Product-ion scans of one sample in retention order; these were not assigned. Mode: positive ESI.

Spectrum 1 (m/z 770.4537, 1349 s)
msms = [(195.0029, 42), (420.2171, 88), (634.4096, 436), (635.4122, 166), (636.4162, 58), (702.4718, 999), (703.4739, 464), (704.4742, 121)]

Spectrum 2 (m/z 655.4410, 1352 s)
msms = [(654.4333, 407), (654.9343, 310), (655.3805, 95), (655.4403, 999)]

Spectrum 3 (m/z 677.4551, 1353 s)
msms = [(420.2173, 54), (634.4086, 88), (635.4131, 48), (675.4910, 142), (677.4529, 999)]

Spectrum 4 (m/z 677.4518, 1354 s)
msms = [(420.2155, 53), (634.4094, 108), (635.4128, 68), (675.4926, 224), (677.4528, 999)]

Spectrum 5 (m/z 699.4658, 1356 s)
msms = [(394.1994, 142), (420.2152, 346), (634.4090, 999), (635.4127, 184), (697.4717, 140), (699.4649, 958)]

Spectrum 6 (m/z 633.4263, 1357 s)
msms = [(394.1992, 61), (633.4262, 999)]

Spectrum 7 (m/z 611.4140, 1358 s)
msms = [(610.4046, 52), (610.9101, 54), (611.4129, 999)]

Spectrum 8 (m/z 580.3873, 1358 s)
msms = [(580.3880, 999)]

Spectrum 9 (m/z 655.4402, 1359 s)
msms = [(654.4322, 72), (654.9330, 55), (655.3763, 23), (655.4391, 999)]

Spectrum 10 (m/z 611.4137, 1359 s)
msms = [(610.9052, 38), (611.4133, 999)]

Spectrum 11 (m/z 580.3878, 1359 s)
msms = [(580.3867, 999)]

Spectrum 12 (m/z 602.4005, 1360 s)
msms = [(602.4012, 999)]

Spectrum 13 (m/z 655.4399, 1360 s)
msms = [(654.4306, 40), (654.9315, 23), (655.3760, 17), (655.4387, 999)]

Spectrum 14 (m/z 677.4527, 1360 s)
msms = [(420.2148, 19), (634.4108, 29), (635.4128, 14), (675.4923, 101), (677.4533, 999)]

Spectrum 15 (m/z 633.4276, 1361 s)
msms = [(394.2010, 37), (633.4261, 999)]

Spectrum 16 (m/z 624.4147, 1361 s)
msms = [(621.9296, 58), (624.4136, 999)]

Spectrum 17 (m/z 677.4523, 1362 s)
msms = [(420.2135, 10), (634.4099, 20), (635.4145, 10), (675.4923, 232), (677.4530, 999)]

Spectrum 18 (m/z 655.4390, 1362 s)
msms = [(654.4330, 53), (654.9328, 35), (655.3787, 15), (655.4400, 999)]

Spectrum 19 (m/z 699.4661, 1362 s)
msms = [(120.0037, 27), (394.2004, 28), (420.2165, 74), (427.2561, 31), (634.4085, 260), (635.4088, 51), (667.4595, 36), (697.4739, 239), (699.4661, 999)]

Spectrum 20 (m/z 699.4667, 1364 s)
msms = [(120.0034, 45), (284.1971, 13), (285.1816, 15), (312.2283, 15), (394.1996, 17), (420.2159, 56), (427.2544, 26), (428.2589, 16), (634.4094, 161), (635.4120, 26), (667.4652, 43), (668.4694, 27), (697.4742, 325), (699.4665, 999)]

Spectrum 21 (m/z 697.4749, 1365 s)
msms = [(120.0032, 76), (312.2269, 32), (427.2556, 48), (457.2650, 32), (667.4636, 259), (668.4674, 127), (697.4742, 999)]

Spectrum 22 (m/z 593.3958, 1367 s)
msms = [(593.3945, 999)]

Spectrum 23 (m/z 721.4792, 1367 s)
msms = [(720.4738, 30), (720.9738, 32), (721.4794, 999)]

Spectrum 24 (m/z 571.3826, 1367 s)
msms = [(571.3820, 999)]

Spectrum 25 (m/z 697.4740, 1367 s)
msms = [(120.0029, 83), (427.2567, 67), (667.4625, 247), (668.4652, 112), (697.4738, 999)]

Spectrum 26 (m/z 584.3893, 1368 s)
msms = [(584.3892, 999)]

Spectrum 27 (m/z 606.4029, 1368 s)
msms = [(265.9633, 13), (606.4025, 999)]

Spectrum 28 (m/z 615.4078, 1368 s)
msms = [(584.3907, 42), (615.4075, 999)]

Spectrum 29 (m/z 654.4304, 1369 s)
msms = [(308.2587, 30), (654.4315, 999)]

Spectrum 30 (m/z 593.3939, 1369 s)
msms = [(593.3958, 999)]

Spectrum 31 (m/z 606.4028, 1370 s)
msms = [(605.4230, 17), (606.4023, 999)]

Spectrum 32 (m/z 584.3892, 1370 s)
msms = [(584.3894, 999)]

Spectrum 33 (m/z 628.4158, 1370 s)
msms = [(628.4155, 999), (628.7615, 13)]

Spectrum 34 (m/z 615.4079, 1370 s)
msms = [(584.3883, 29), (615.4081, 999)]

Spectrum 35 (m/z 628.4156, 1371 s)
msms = [(227.2003, 8), (628.4150, 999)]

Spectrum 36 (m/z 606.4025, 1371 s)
msms = [(227.2009, 12), (265.9621, 13), (606.4035, 999)]

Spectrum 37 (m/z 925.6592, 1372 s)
msms = [(925.6591, 999)]

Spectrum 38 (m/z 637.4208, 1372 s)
msms = [(606.4021, 67), (635.4122, 254), (637.4209, 999)]

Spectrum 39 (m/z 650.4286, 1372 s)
msms = [(649.4496, 14), (650.3839, 15), (650.4293, 999)]

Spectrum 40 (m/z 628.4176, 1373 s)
msms = [(227.2000, 13), (628.4159, 999)]

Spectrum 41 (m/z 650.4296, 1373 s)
msms = [(227.2026, 13), (650.4291, 999)]

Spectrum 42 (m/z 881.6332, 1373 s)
msms = [(881.6338, 999)]

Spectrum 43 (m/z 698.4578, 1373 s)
msms = [(420.2152, 44), (634.4086, 139), (698.4576, 999)]

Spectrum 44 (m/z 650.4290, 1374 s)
msms = [(227.2003, 11), (650.4304, 999)]

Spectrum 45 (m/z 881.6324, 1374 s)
msms = [(881.6329, 999)]

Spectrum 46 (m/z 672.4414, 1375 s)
msms = [(634.4141, 19), (672.4435, 999)]

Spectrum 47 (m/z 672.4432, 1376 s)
msms = [(227.2012, 17), (672.4429, 999)]

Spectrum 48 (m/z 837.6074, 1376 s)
msms = [(420.2159, 39), (634.4091, 110), (635.4102, 29), (702.4722, 174), (703.4750, 85), (837.6073, 999)]

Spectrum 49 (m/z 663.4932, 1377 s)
msms = [(632.4193, 45), (663.4918, 999)]

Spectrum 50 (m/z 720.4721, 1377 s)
msms = [(719.4625, 84), (720.4703, 999)]

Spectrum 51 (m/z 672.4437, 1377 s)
msms = [(227.2011, 20), (634.4085, 26), (654.4355, 16), (672.4441, 999)]

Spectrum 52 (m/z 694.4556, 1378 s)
msms = [(694.4568, 999)]

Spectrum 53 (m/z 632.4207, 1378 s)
msms = [(226.9504, 46), (394.1993, 59), (629.9263, 42), (632.4183, 999)]

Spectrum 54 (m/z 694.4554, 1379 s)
msms = [(676.4462, 24), (694.4554, 999)]

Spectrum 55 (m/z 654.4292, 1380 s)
msms = [(652.4254, 34), (654.4308, 999)]

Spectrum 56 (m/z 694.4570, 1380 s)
msms = [(694.4565, 999)]

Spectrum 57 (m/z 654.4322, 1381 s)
msms = [(651.9406, 29), (654.4329, 999)]

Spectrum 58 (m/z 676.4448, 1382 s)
msms = [(634.4094, 54), (676.4465, 999)]

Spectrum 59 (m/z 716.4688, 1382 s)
msms = [(716.4697, 999)]

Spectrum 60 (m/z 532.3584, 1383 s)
msms = [(531.3884, 212), (532.3590, 999)]

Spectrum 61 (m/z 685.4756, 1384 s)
msms = [(62.9818, 41), (120.0034, 68), (298.2139, 29), (413.2379, 52), (655.4639, 282), (656.4663, 109), (685.4743, 999)]

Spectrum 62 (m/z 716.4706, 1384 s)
msms = [(716.4684, 999), (716.9697, 732)]

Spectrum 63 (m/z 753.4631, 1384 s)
msms = [(120.0034, 120), (298.2111, 51), (413.2380, 59), (655.4627, 57), (685.4730, 999), (686.4768, 452), (687.4792, 93), (707.4568, 119), (716.9694, 77), (717.4696, 54), (751.4810, 80), (751.5581, 60)]

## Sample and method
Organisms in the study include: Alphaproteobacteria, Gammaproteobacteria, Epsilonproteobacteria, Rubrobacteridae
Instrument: maXis
Material: bacterial cells
Method: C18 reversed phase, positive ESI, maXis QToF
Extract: acetone extract of biomass
Study: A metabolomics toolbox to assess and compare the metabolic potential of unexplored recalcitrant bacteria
